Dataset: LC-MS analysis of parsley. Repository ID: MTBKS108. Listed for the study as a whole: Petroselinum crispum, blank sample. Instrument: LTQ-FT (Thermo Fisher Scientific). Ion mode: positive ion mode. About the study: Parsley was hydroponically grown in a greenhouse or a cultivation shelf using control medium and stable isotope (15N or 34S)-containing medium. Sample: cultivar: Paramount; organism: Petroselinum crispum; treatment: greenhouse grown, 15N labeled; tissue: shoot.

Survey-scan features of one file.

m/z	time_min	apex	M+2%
401.178	14.03	4.7e4	-
313.162	14.03	4.2e4	-
442.061	14.03	4.2e4	-
739.198	14.03	4.1e4	-
633.172	14.03	4.0e4	-
741.251	14.03	3.2e4	-
381.087	14.03	3.0e4	-
502.347	14.03	2.9e4	-
103.695	14.03	2.8e4	-
177.039	14.03	2.8e4	-
473.199	14.03	2.7e4	-
442.076	14.03	2.6e4	-
502.328	14.03	2.6e4	-
409.330	14.03	2.3e4	-
581.664	14.06	7.8e4	-
579.198	14.06	7.6e4	-
155.541	14.06	6.6e4	-
301.162	14.06	6.1e4	-
401.215	14.06	5.8e4	-
325.126	14.06	5.0e4	-
581.675	14.06	4.8e4	-
552.581	14.06	3.9e4	-
1004.668	14.06	3.9e4	-
619.140	14.06	3.8e4	-
242.123	14.06	3.6e4	-
920.946	14.06	3.1e4	-
442.068	14.06	3.1e4	-
425.092	14.06	2.7e4	-
581.642	14.08	1.0e5	-
526.248	14.08	9.5e4	-
613.954	14.08	7.3e4	-
736.742	14.08	6.7e4	-
690.696	14.08	6.2e4	-
480.488	14.08	6.0e4	-
552.562	14.08	5.8e4	-
1381.349	14.08	5.8e4	-
442.050	14.08	4.8e4	-
1105.093	14.08	4.6e4	-
850.082	14.08	4.5e4	-
1004.633	14.08	3.8e4	-
409.307	14.08	3.7e4	-
307.079	14.08	3.6e4	-
624.234	14.08	3.5e4	-
789.366	14.08	3.1e4	-
286.149	14.08	2.8e4	-
357.152	14.11	6.4e4	-
314.144	14.11	2.8e4	-
284.097	14.11	2.8e4	-
461.199	14.14	1.0e5	-
653.197	14.14	8.7e4	-
305.027	14.14	2.9e4	-
316.160	14.17	4.7e4	-
237.060	14.24	4.6e4	-
312.085	14.24	3.0e4	-
361.147	14.24	2.8e4	-
183.086	14.26	6.2e4	-
581.647	14.26	3.8e4	-
242.990	14.29	7.1e4	-
323.110	14.29	7.0e4	-
361.153	14.32	3.0e4	-
347.082	14.32	2.9e4	-
581.617	14.42	2.5e4	-
237.060	14.45	1.3e5	-
585.106	14.45	1.1e5	8
650.066	14.45	3.2e4	-
222.061	14.48	1.3e5	-
564.176	14.48	1.1e5	-
736.734	14.48	2.4e4	-
242.990	14.51	1.1e5	-
447.017	14.51	4.7e4	-
690.686	14.51	2.6e4	-
355.082	14.61	3.4e4	-
526.238	14.71	3.1e4	-
357.147	14.77	2.8e4	-
581.649	14.80	3.3e4	-
526.255	14.80	3.2e4	-
650.076	14.80	2.8e4	-
613.962	14.80	2.4e4	-
493.171	14.92	4.9e4	-
723.194	14.92	2.5e4	-
702.265	15.08	3.3e4	-
526.240	15.08	3.0e4	-
581.610	15.15	2.6e4	-
526.221	15.15	2.4e4	-
526.210	15.18	2.4e4	-
361.153	15.22	3.3e4	-
573.106	15.25	3.1e4	-
210.061	15.35	7.3e4	-
210.060	15.35	4.5e4	-
589.069	15.35	3.4e4	-
183.086	15.39	3.6e4	-
526.247	15.39	2.7e4	-
230.990	15.42	8.3e4	8
650.069	15.42	2.6e4	-
581.641	15.45	3.0e4	-
552.176	15.48	3.2e4	-
210.061	15.52	8.8e4	-
438.980	15.52	3.5e4	-
423.017	15.52	3.3e4	-
210.060	15.58	5.5e4	-
